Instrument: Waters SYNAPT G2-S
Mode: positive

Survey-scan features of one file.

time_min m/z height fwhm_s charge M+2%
12.57 382.317 4.7e2 96 - -
12.57 164.144 3.4e2 79 - -
12.57 192.138 3.2e2 69 - -
12.57 165.139 2.8e2 56 - -
12.65 271.152 1.1e3 217 - -
12.65 216.128 8.0e2 108 - -
12.65 691.498 4.0e2 61 - -
12.65 191.030 2.6e2 36 - -
12.65 269.136 2.4e2 40 - -
12.65 412.849 2.3e2 44 - -
12.65 227.955 2.2e2 68 - -
12.71 125.108 1.4e3 222 - -
12.71 137.108 1.1e3 210 - -
12.71 175.132 8.9e2 108 - -
12.71 194.130 4.1e2 28 - -
12.71 581.005 3.8e2 28 - -
12.71 124.923 3.8e2 84 - -
12.71 400.216 3.7e2 92 - -
12.71 205.108 3.4e2 124 - -
12.71 664.332 2.9e2 36 - -
12.71 177.139 2.9e2 32 - -
12.79 135.004 7.4e2 84 - -
12.79 150.977 5.3e2 213 - -
12.79 189.052 4.9e2 160 - -
12.79 305.154 4.8e2 73 - -
12.79 151.087 4.3e2 124 - -
12.79 625.300 4.1e2 25 - -
12.79 369.297 3.7e2 88 - -
12.79 184.112 3.0e2 28 - -
12.79 172.152 2.6e2 61 - -
12.84 138.103 1.3e3 218 - -
12.84 610.019 5.8e2 20 - -
12.84 180.114 5.8e2 41 - -
12.84 139.098 5.7e2 101 - -
12.84 341.268 5.1e2 36 - -
12.84 318.123 4.6e2 36 - -
12.84 114.894 4.1e2 205 - -
12.84 595.679 3.8e2 15 - -
12.84 259.153 3.8e2 23 - -
12.84 138.092 3.7e2 92 - -
12.84 163.123 3.1e2 225 - -
12.84 398.240 2.9e2 25 - -
12.84 190.135 2.8e2 20 - -
12.84 206.191 2.6e2 25 - -
12.84 353.098 1.7e2 36 - -
12.90 110.072 8.3e2 229 - -
12.90 103.076 5.3e2 37 - -
12.90 153.103 4.8e2 149 - -
12.90 350.260 4.0e2 36 - -
12.90 250.178 3.2e2 40 - -
12.90 619.976 3.1e2 25 - -
12.98 125.083 2.8e3 241 - -
12.98 271.188 9.6e2 232 - -
12.98 779.147 8.6e2 28 - -
12.98 551.319 5.9e2 23 - -
12.98 239.089 5.9e2 51 - -
12.98 565.993 5.7e2 20 - -
12.98 224.030 4.9e2 28 - -
12.98 571.656 4.6e2 20 - -
12.98 556.645 4.3e2 16 - -
12.98 586.329 4.0e2 20 - -
12.98 309.205 3.8e2 23 - -
12.98 771.609 3.6e2 40 - -
13.04 780.150 7.0e2 20 - -
13.04 781.146 6.4e2 23 - -
13.04 125.072 6.0e2 96 - -
13.04 134.071 5.5e2 113 - -
13.04 570.624 4.1e2 20 - -
13.04 337.233 3.9e2 101 - -
13.12 758.218 1.4e3 28 1 60
13.12 148.087 1.2e3 233 - -
13.12 333.094 6.2e2 209 - -
13.12 274.169 5.7e2 125 - -
13.12 590.956 5.0e2 28 - -
13.12 268.849 3.8e2 32 - -
13.12 822.426 3.6e2 20 - -
13.12 705.526 3.1e2 40 - -
13.12 489.193 2.9e2 89 - -
13.18 232.896 2.3e3 45 - -
13.18 368.870 1.5e3 20 - -
13.18 165.114 1.5e3 25 - -
13.18 248.870 1.3e3 63 - -
13.18 742.363 1.1e3 17 - -
13.18 384.843 8.6e2 17 - -
13.18 800.411 8.5e2 25 - -
13.18 234.894 8.4e2 25 - -
13.18 112.896 8.2e2 124 - -
13.18 778.407 6.9e2 13 - -
13.18 787.583 6.6e2 28 - -
13.18 139.915 6.5e2 40 - -
13.18 726.783 6.4e2 20 - -
13.18 243.940 6.3e2 56 - -
13.18 395.888 6.0e2 28 - -
13.18 255.120 5.9e2 53 - -
13.18 177.114 5.3e2 213 - -
13.18 719.522 5.2e2 33 - -
13.18 107.061 4.5e2 254 - -
13.18 264.844 4.3e2 28 - -
13.18 313.162 4.2e2 112 - -
13.18 727.432 4.2e2 21 - -
13.18 396.871 3.8e2 25 - -
13.18 585.299 3.8e2 28 - -
13.26 483.177 2.4e3 12 - -
13.26 144.983 2.2e3 180 - -
13.26 598.834 2.2e3 12 - -
13.26 105.954 1.8e3 132 - -
13.26 436.858 1.8e3 17 - -
13.26 216.922 1.6e3 33 - -
13.26 274.873 1.3e3 17 - -
13.26 100.113 1.2e3 20 - -
13.26 146.981 1.2e3 109 - -
13.26 452.832 1.1e3 20 - -
13.26 478.836 1.1e3 17 - -
13.26 123.941 1.0e3 17 - -
13.26 190.912 9.5e2 20 - -
13.26 259.915 9.5e2 32 - -
13.26 463.876 9.1e2 17 - -
13.26 410.848 8.1e2 17 - -
13.26 290.074 7.7e2 33 - -
13.26 370.869 6.9e2 28 - -
13.26 766.760 6.9e2 28 - -
13.26 250.868 6.2e2 53 - -
13.26 107.967 6.0e2 40 - -
13.26 834.748 6.0e2 12 - -
13.26 371.162 5.1e2 45 - -
13.26 817.664 4.9e2 169 - -
13.26 520.818 4.6e2 40 - -
13.26 386.845 4.2e2 32 - -
13.26 156.081 3.5e2 96 - -
13.26 336.837 3.3e2 48 - -
13.32 121.040 1.4e3 20 - -
13.32 231.122 1.4e3 28 - -
13.32 271.167 1.3e3 17 - -
13.32 818.756 4.6e2 20 - -
13.38 247.167 1.8e3 20 - -
13.45 108.962 2.7e3 16 - -
13.45 122.965 2.6e3 16 - -
13.45 109.970 2.0e3 16 - -
13.45 130.958 2.0e3 16 - -
13.45 133.064 1.4e3 20 - -
13.45 138.964 7.5e2 44 - -
13.51 184.885 2.6e3 16 - -
13.51 156.891 2.4e3 16 - -
13.51 241.884 1.8e3 12 - -
13.51 213.889 1.3e3 23 - -
13.51 201.956 9.8e2 91 - -
13.51 225.912 8.0e2 21 - -
13.51 246.862 4.0e2 39 - -
13.59 149.953 6.7e2 31 - -
13.59 104.010 2.2e2 36 - -
13.65 111.969 1.3e3 39 - -
13.65 230.890 1.3e3 33 - -
13.65 116.975 7.0e2 52 - -
13.65 115.979 5.8e2 44 - -
13.65 151.950 3.9e2 23 - -
13.65 185.893 3.8e2 59 - -
13.65 154.991 3.0e2 20 - -
13.73 124.956 1.1e3 41 - -
13.73 197.914 6.8e2 39 - -
13.73 139.964 4.6e2 33 - -
13.73 160.965 4.3e2 36 - -
13.73 329.846 3.4e2 47 - -
13.73 137.947 3.3e2 23 - -
13.73 186.956 3.1e2 36 - -
13.73 242.893 2.6e2 52 - -
13.78 131.951 1.7e3 51 - -
13.78 222.959 1.1e3 31 - -
13.78 135.993 9.9e2 43 - -
13.78 258.887 7.8e2 33 - -
13.78 136.463 7.3e2 20 - -
13.78 138.960 4.6e2 24 - -
13.78 127.975 4.3e2 31 - -
13.78 115.940 4.1e2 16 - -
13.78 192.919 3.7e2 28 - -
13.78 112.978 3.6e2 32 - -
13.78 124.977 3.4e2 36 - -
13.78 128.972 3.4e2 63 - -
13.78 321.887 3.3e2 55 - -
13.78 231.889 2.7e2 36 - -
13.78 201.927 2.2e2 24 - -
13.78 340.834 1.7e2 23 - -
13.78 324.836 1.7e2 39 - -
13.84 172.977 2.1e3 36 1 -
13.84 262.857 1.7e3 44 - -
13.84 275.888 1.3e3 47 - -
13.84 201.887 1.3e3 39 - -
13.84 411.756 1.1e3 28 1 -
13.84 219.898 9.7e2 31 - -
13.84 303.883 7.8e2 39 - -
13.84 172.862 7.6e2 36 - -
13.84 196.411 7.4e2 28 - -
13.84 193.930 5.2e2 51 - -
13.84 308.861 3.8e2 39 - -
13.84 226.393 3.6e2 28 - -
13.84 140.972 3.5e2 39 - -
13.84 151.945 3.3e2 28 - -
13.84 199.944 2.6e2 23 - -
13.84 257.890 2.2e2 28 - -
13.84 197.928 2.1e2 72 - -
13.84 361.818 1.9e2 47 - -
13.84 219.413 1.7e2 28 - -
13.92 188.938 1.2e3 52 - -
13.92 191.932 1.1e3 31 - -
13.92 234.862 1.1e3 44 - -
13.92 218.867 7.9e2 44 - -
13.92 392.814 6.0e2 23 - -
13.92 396.791 5.0e2 36 - -
13.92 228.888 4.5e2 52 - -
13.92 210.408 4.3e2 28 - -
13.92 260.861 4.1e2 43 - -
13.92 295.836 3.9e2 43 - -
13.92 263.902 3.8e2 31 - -
13.92 145.930 3.7e2 75 - -
13.92 326.867 2.9e2 31 - -
13.92 216.932 2.9e2 32 - -
13.92 169.914 2.7e2 28 - -
13.92 277.885 2.7e2 28 - -
13.92 220.927 2.5e2 47 - -
13.92 146.952 2.5e2 47 - -
13.92 173.960 2.4e2 60 - -
13.92 135.946 2.4e2 43 - -
13.92 174.877 2.3e2 47 - -
13.92 173.870 2.3e2 59 - -
13.92 383.210 1.9e2 51 - -
13.92 232.865 1.9e2 28 - -
13.92 321.881 1.8e2 35 - -
13.97 177.902 6.2e2 55 - -
13.97 155.959 5.8e2 21 - -
13.97 217.860 5.4e2 39 - -
13.97 127.980 4.9e2 64 - -
13.97 409.762 4.5e2 20 - -
13.97 291.863 4.1e2 52 - -
13.97 369.828 3.1e2 51 - -
13.97 226.895 3.0e2 16 - -
13.97 227.939 2.8e2 52 - -
13.97 453.785 2.8e2 39 - -
13.97 248.359 2.1e2 43 - -
13.97 440.826 1.6e2 47 - -
14.05 237.936 1.4e3 60 - -
14.05 276.885 6.6e2 44 - -
14.05 310.936 4.2e2 55 - -
14.05 174.937 2.6e2 47 - -
14.05 114.959 2.5e2 36 - -
14.05 257.881 2.5e2 28 - -
14.05 122.969 2.1e2 44 - -
14.05 189.935 2.0e2 28 - -
14.05 278.341 2.0e2 36 - -
14.05 145.967 1.8e2 31 - -
14.05 172.922 1.6e2 36 - -
14.11 247.892 1.2e3 52 - -
14.11 325.862 3.9e2 28 - -
14.11 171.418 2.7e2 47 - -
14.11 446.803 2.4e2 23 - -
14.11 489.736 2.3e2 36 - -
14.11 143.968 2.3e2 32 - -
14.11 233.877 1.9e2 52 - -
14.19 251.903 9.2e2 43 - -
14.19 335.857 3.5e2 24 - -
14.19 112.980 3.0e2 31 - -
14.19 248.959 2.9e2 32 - -
14.19 185.884 2.5e2 23 - -
14.19 227.950 2.3e2 55 - -
14.19 156.993 1.9e2 31 - -
14.24 250.952 4.9e2 47 - -
14.24 190.953 3.1e2 39 - -
14.24 224.907 3.0e2 43 - -
14.24 373.814 2.3e2 43 - -
14.24 192.912 2.1e2 47 - -
14.24 113.952 1.3e2 39 - -
14.30 251.908 3.4e2 20 - -
14.30 341.030 2.7e2 16 - -
14.30 130.978 2.6e2 39 - -
14.30 297.857 2.6e2 28 - -
14.30 309.845 1.6e2 28 - -
14.30 207.944 1.1e2 24 - -
14.38 288.923 4.9e2 47 - -
14.38 213.887 4.0e2 39 - -
14.38 234.943 3.0e2 52 - -
14.38 221.163 2.4e2 52 - -
14.38 136.923 2.1e2 24 - -
14.38 204.948 2.0e2 55 - -
14.38 307.939 1.4e2 44 - -
14.44 267.868 2.2e2 28 - -
14.44 288.864 2.0e2 44 - -
14.51 270.906 7.4e2 67 - -
14.57 269.876 3.9e2 59 - -
14.57 238.934 3.4e2 32 - -
14.70 326.863 2.4e2 47 - -
14.70 140.969 1.2e2 23 - -
14.76 177.958 5.5e2 15 - -
